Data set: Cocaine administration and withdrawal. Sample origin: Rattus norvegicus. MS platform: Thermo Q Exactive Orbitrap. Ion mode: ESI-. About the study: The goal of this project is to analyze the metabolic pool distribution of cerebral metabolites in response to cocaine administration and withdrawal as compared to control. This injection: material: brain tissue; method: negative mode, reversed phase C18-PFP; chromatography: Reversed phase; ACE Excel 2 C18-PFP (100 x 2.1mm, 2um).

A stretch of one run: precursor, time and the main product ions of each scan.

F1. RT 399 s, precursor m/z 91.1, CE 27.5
59.0 5
71.0 8
88.9 3
91.0 100

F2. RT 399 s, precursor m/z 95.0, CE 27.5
94.9 100

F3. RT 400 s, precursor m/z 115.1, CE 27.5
70.9 1
96.7 1
115.0 100

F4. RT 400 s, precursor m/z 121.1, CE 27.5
76.8 4
78.0 1
120.9 100

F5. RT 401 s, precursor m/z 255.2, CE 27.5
60.8 5
177.9 3
197.1 2
210.9 10
223.2 1
224.0 2
227.1 1
233.0 2
236.0 5
236.9 100
238.1 3
241.9 3
245.1 5
246.0 4
247.0 4
255.2 21

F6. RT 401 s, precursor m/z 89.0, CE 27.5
88.9 100

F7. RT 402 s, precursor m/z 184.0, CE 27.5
69.0 11
89.0 44
97.1 17
100.9 11
109.1 25
110.0 8
113.1 5
124.0 6
125.0 17
137.1 10
138.9 99
140.0 24
153.0 20
154.1 5
155.0 30
165.0 100
166.1 14
167.8 15

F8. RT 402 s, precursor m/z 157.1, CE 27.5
70.9 1
95.1 1
99.0 1
101.0 1
111.1 1
113.0 6
126.1 1
127.1 1
129.1 4
139.1 4
157.1 100

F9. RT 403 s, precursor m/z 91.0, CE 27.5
59.0 6
71.0 9
89.0 2
90.9 100

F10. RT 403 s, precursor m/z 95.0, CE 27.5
94.0 7
94.9 100

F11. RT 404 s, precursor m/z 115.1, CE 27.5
71.2 2
87.0 1
97.1 3
115.0 100

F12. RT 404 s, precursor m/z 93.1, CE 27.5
93.0 100
